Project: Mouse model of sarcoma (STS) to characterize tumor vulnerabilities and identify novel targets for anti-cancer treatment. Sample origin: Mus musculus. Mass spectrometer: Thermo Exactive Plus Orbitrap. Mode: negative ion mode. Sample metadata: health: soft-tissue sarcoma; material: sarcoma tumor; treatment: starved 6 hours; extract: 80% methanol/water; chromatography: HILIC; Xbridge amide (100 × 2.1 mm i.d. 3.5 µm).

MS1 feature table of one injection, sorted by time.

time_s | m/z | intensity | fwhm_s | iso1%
220 | 150.017 | 1.3e4 | 9 | -
220 | 206.049 | 1.3e4 | 10 | -
222 | 357.089 | 5.1e4 | 24 | -
222 | 257.028 | 4.3e4 | 11 | -
222 | 278.115 | 3.4e4 | 14 | -
222 | 163.061 | 3.3e4 | 17 | -
222 | 159.066 | 3.1e4 | 18 | -
222 | 135.012 | 3.0e4 | 10 | -
222 | 129.032 | 2.5e4 | 10 | -
222 | 309.039 | 2.2e4 | 8 | -
222 | 83.025 | 1.8e4 | 54 | -
222 | 160.911 | 1.8e4 | 172 | -
222 | 137.024 | 1.5e4 | 45 | -
222 | 185.057 | 1.5e4 | 18 | -
222 | 215.140 | 1.4e4 | 10 | -
222 | 896.570 | 1.3e4 | 10 | 37
222 | 156.067 | 1.3e4 | 13 | -
222 | 309.077 | 1.3e4 | 9 | -
222 | 104.035 | 1.0e4 | 8 | -
222 | 229.083 | 1.0e4 | 8 | -
223 | 145.014 | 2.1e5 | 24 | 7
223 | 117.015 | 1.3e5 | 8 | -
223 | 117.023 | 8.6e4 | 13 | 8
223 | 187.072 | 8.5e4 | 22 | -
223 | 149.045 | 7.5e4 | 23 | -
223 | 203.067 | 5.8e4 | 17 | -
223 | 273.042 | 5.6e4 | 15 | -
223 | 113.024 | 5.6e4 | 51 | -
223 | 240.000 | 5.2e4 | 224 | -
223 | 139.001 | 5.1e4 | 18 | -
223 | 747.568 | 4.1e4 | 22 | 41
223 | 135.990 | 3.6e4 | 42 | -
223 | 850.566 | 3.0e4 | 27 | -
223 | 80.965 | 2.8e4 | 32 | -
223 | 283.069 | 2.8e4 | 17 | -
223 | 233.047 | 2.7e4 | 26 | -
223 | 79.957 | 2.6e4 | 17 | -
223 | 164.021 | 2.4e4 | 46 | -
223 | 155.046 | 1.9e4 | 17 | -
223 | 117.009 | 1.8e4 | 8 | -
223 | 117.028 | 1.7e4 | 15 | -
223 | 246.110 | 1.6e4 | 17 | -
223 | 123.020 | 1.6e4 | 193 | -
223 | 389.310 | 1.5e4 | 9 | -
223 | 289.037 | 1.5e4 | 9 | -
223 | 292.131 | 1.5e4 | 11 | -
223 | 86.025 | 1.4e4 | 63 | -
223 | 165.979 | 1.3e4 | 46 | -
223 | 822.442 | 1.1e4 | 10 | -
223 | 146.054 | 8.9e3 | 12 | -
224 | 231.135 | 8.0e4 | 14 | -
224 | 152.986 | 5.5e4 | 15 | -
224 | 78.959 | 5.4e4 | 60 | -
224 | 382.275 | 3.6e4 | 9 | -
224 | 205.160 | 1.5e4 | 153 | -
224 | 281.114 | 1.3e4 | 15 | -
224 | 139.040 | 1.2e4 | 15 | -
224 | 306.049 | 1.2e4 | 9 | -
224 | 213.016 | 1.0e4 | 16 | -
224 | 363.573 | 9.5e3 | 5 | -
225 | 112.955 | 1.3e4 | 65 | -
227 | 117.062 | 1.2e4 | 10 | -
227 | 249.091 | 9.0e3 | 11 | -
227 | 117.046 | 8.2e3 | 13 | -
228 | 173.057 | 5.5e4 | 17 | -
228 | 224.023 | 3.9e4 | 17 | -
228 | 151.061 | 2.9e4 | 20 | -
228 | 106.023 | 2.8e4 | 19 | -
228 | 152.019 | 2.5e4 | 14 | -
228 | 117.034 | 1.7e4 | 13 | -
228 | 235.109 | 1.1e4 | 14 | -
228 | 107.024 | 1.0e4 | 12 | -
228 | 232.139 | 7.9e3 | 9 | -
228 | 127.051 | 7.6e3 | 23 | -
229 | 115.004 | 2.4e5 | 19 | -
229 | 112.052 | 2.4e5 | 5 | -
229 | 225.055 | 7.8e4 | 15 | -
229 | 221.067 | 6.2e4 | 18 | -
229 | 96.960 | 5.0e4 | 36 | -
229 | 154.016 | 1.7e4 | 11 | -
229 | 841.546 | 1.4e4 | 20 | -
229 | 187.109 | 1.1e4 | 19 | -
229 | 244.131 | 1.1e4 | 10 | -
229 | 100.004 | 9.8e3 | 51 | -
229 | 133.014 | 9.7e3 | 47 | -
229 | 217.062 | 8.4e3 | 8 | -
229 | 113.061 | 7.7e3 | 13 | -
231 | 201.124 | 7.4e4 | 17 | -
231 | 91.040 | 4.8e4 | 17 | -
231 | 304.034 | 4.3e4 | 13 | -
231 | 205.052 | 3.9e4 | 18 | -
231 | 148.061 | 2.1e4 | 18 | -
231 | 162.041 | 2.0e4 | 13 | -
231 | 244.094 | 2.0e4 | 27 | -
231 | 342.567 | 1.9e4 | 14 | -
231 | 96.977 | 1.7e4 | 72 | -
231 | 293.081 | 1.2e4 | 18 | -
231 | 173.540 | 1.1e4 | 5 | -
231 | 89.036 | 1.1e4 | 14 | -
231 | 102.028 | 9.0e3 | 17 | -
231 | 173.046 | 8.9e3 | 5 | -
231 | 192.034 | 8.8e3 | 19 | -
232 | 284.089 | 1.9e5 | 18 | 13
232 | 111.009 | 1.7e5 | 8 | -
232 | 114.936 | 8.1e4 | 86 | -
232 | 217.119 | 4.6e4 | 47 | -
232 | 152.047 | 2.4e4 | 14 | -
232 | 840.544 | 1.7e4 | 24 | -
232 | 163.025 | 1.6e4 | 21 | -
232 | 851.568 | 1.5e4 | 19 | -
232 | 790.524 | 1.3e4 | 23 | -
232 | 872.570 | 1.1e4 | 14 | -
232 | 273.157 | 9.7e3 | 14 | -
232 | 171.588 | 9.6e3 | 19 | -
232 | 136.991 | 8.8e3 | 18 | -
232 | 100.041 | 8.1e3 | 27 | -
233 | 87.045 | 1.2e5 | 32 | 6
233 | 788.550 | 1.1e5 | 28 | 49
233 | 155.002 | 7.5e4 | 24 | -
233 | 235.063 | 4.2e4 | 12 | -
233 | 125.001 | 4.1e4 | 41 | -
233 | 179.056 | 3.1e4 | 37 | -
233 | 777.581 | 1.7e4 | 14 | 45
233 | 764.568 | 1.5e4 | 17 | -
233 | 90.510 | 1.4e4 | 9 | -
233 | 275.040 | 1.1e4 | 8 | -
233 | 877.585 | 9.8e3 | 14 | -
233 | 135.020 | 9.6e3 | 12 | -
233 | 234.067 | 8.8e3 | 6 | -
233 | 132.996 | 8.2e3 | 14 | -
233 | 187.061 | 8.2e3 | 9 | -
233 | 261.125 | 8.0e3 | 8 | -
234 | 241.012 | 2.7e4 | 17 | -
234 | 207.015 | 1.8e4 | 23 | -
234 | 247.045 | 1.6e4 | 17 | -
234 | 844.574 | 1.6e4 | 23 | 53
234 | 134.979 | 1.3e4 | 18 | -
234 | 135.945 | 1.1e4 | 29 | -
234 | 137.031 | 9.4e3 | 13 | -
236 | 96.970 | 4.3e4 | 56 | -
236 | 177.040 | 2.2e4 | 40 | -
236 | 135.050 | 2.1e4 | 10 | -
236 | 135.013 | 1.8e4 | 8 | -
236 | 89.033 | 1.6e4 | 6 | -
237 | 816.540 | 3.2e4 | 21 | -
237 | 167.021 | 7.8e3 | 17 | -
238 | 92.025 | 3.4e5 | 15 | 5
238 | 113.055 | 1.1e5 | 5 | -
238 | 95.025 | 4.3e4 | 185 | -
238 | 770.517 | 2.4e4 | 21 | 52
238 | 687.541 | 2.2e4 | 18 | 41
238 | 876.581 | 1.7e4 | 21 | -
238 | 84.623 | 1.6e4 | 13 | -
238 | 90.510 | 1.4e4 | 9 | -
238 | 837.604 | 1.4e4 | 14 | 61
238 | 112.047 | 1.3e4 | 4 | -
238 | 712.495 | 1.1e4 | 18 | -
238 | 791.596 | 1.1e4 | 17 | -
238 | 338.110 | 7.7e3 | 9 | -
240 | 115.004 | 3.0e5 | 14 | 5
240 | 136.028 | 1.6e5 | 12 | -
240 | 109.041 | 9.6e4 | 110 | -
240 | 155.002 | 8.5e4 | 48 | -
240 | 217.034 | 2.2e4 | 13 | -
240 | 112.047 | 2.2e4 | 9 | -
240 | 158.912 | 1.9e4 | 193 | -
240 | 164.035 | 1.5e4 | 49 | -
240 | 153.992 | 1.4e4 | 174 | -
240 | 225.063 | 1.0e4 | 13 | -
240 | 293.052 | 1.0e4 | 8 | -
240 | 192.990 | 8.6e3 | 10 | -
240 | 125.900 | 8.5e3 | 51 | -
240 | 192.103 | 8.1e3 | 17 | -
240 | 282.040 | 7.9e3 | 14 | -
240 | 242.985 | 7.5e3 | 32 | -
241 | 119.017 | 2.3e5 | 81 | -
241 | 135.027 | 8.4e4 | 18 | -
241 | 135.035 | 7.9e4 | 14 | 10
241 | 135.036 | 7.5e4 | 18 | 10
241 | 157.013 | 4.5e4 | 17 | -
241 | 195.087 | 2.7e4 | 23 | -
241 | 379.101 | 2.5e4 | 12 | -
241 | 842.557 | 2.5e4 | 21 | 71
241 | 135.066 | 2.4e4 | 12 | -
241 | 133.031 | 1.8e4 | 35 | -
241 | 84.623 | 1.5e4 | 13 | -
241 | 870.591 | 1.3e4 | 18 | -
241 | 109.004 | 1.2e4 | 167 | -
241 | 361.089 | 1.1e4 | 13 | -
241 | 359.074 | 9.9e3 | 12 | -
241 | 467.328 | 9.6e3 | 6 | -
241 | 737.540 | 7.3e3 | 14 | -
242 | 279.039 | 2.3e5 | 18 | 9
242 | 763.563 | 3.5e4 | 19 | -
242 | 115.021 | 2.4e4 | 50 | -
242 | 738.511 | 2.3e4 | 36 | -
242 | 306.058 | 2.3e4 | 17 | -
242 | 817.542 | 2.0e4 | 22 | -
242 | 304.087 | 1.6e4 | 19 | -
242 | 135.045 | 1.5e4 | 6 | -
